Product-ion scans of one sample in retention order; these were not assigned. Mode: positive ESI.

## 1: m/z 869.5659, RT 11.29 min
MZ, height
477.3185, 4
478.3270, 5
531.2325, 6
591.2599, 100
592.2634, 54
593.2644, 9
865.6198, 34
866.6257, 47
867.6226, 19
869.5583, 72

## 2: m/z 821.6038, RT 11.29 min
MZ, height
178.1139, 4
299.1021, 4
323.8816, 5
371.1731, 4
477.3077, 4
817.6283, 4
818.6453, 4
819.3365, 4
819.5453, 26
821.5949, 100

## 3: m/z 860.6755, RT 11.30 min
MZ, height
133.0890, 16
253.2856, 21
359.7523, 19
477.3184, 16
746.3847, 16
843.6426, 18
858.5156, 26
858.5561, 33
858.6110, 25
860.6730, 100

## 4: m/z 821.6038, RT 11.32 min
MZ, height
135.0788, 3
158.8736, 3
183.0983, 2
282.9472, 2
293.1812, 2
413.2606, 4
497.3215, 2
818.5600, 3
819.5472, 12
821.5959, 100

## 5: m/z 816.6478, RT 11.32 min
MZ, height
133.0868, 27
296.3704, 14
311.1456, 16
311.2927, 26
385.3676, 19
415.3713, 16
426.2129, 18
500.4188, 15
539.2642, 19
816.6406, 100

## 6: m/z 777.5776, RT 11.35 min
MZ, height
184.0730, 8
271.1958, 4
301.1440, 5
389.3022, 10
393.2975, 10
413.2652, 24
474.3730, 3
773.6155, 3
775.5191, 9
777.5705, 100

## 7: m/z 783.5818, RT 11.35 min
MZ, height
184.0732, 17
301.1388, 7
393.2973, 100
394.3004, 26
395.2982, 5
413.2657, 60
414.2675, 18
415.2718, 5
779.5772, 7
783.5714, 8

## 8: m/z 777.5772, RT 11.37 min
MZ, height
184.0749, 8
301.1427, 3
389.2985, 6
391.2836, 6
392.2744, 3
393.2986, 11
397.2448, 3
413.2664, 25
775.5151, 8
777.5688, 100

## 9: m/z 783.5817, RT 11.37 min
MZ, height
184.0735, 11
301.1427, 9
391.2817, 19
392.2845, 5
393.2976, 100
394.3008, 24
395.3049, 7
413.2675, 59
414.2699, 17
415.2722, 4

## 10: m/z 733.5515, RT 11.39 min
MZ, height
184.0734, 7
185.0748, 5
341.1602, 5
413.2639, 16
414.2668, 8
474.3775, 4
671.3882, 4
731.4884, 40
731.5735, 5
733.5413, 100

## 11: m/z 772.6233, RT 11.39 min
MZ, height
175.0716, 12
184.0704, 12
311.2946, 21
755.5691, 12
756.5750, 18
769.4816, 12
770.5398, 12
770.6415, 14
770.6973, 14
772.6138, 100

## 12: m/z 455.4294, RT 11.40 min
MZ, height
137.1327, 4
189.0163, 4
195.2081, 3
228.1190, 4
301.1410, 7
413.2660, 100
413.3243, 7
414.2692, 24
415.2662, 6
455.4240, 20

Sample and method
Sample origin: Cyanobacteria
Instrument: maXis
Study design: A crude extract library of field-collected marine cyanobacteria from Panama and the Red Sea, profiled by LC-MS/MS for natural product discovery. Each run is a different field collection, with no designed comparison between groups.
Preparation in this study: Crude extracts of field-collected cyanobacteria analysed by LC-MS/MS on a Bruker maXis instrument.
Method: maXis LC-MS/MS
Material: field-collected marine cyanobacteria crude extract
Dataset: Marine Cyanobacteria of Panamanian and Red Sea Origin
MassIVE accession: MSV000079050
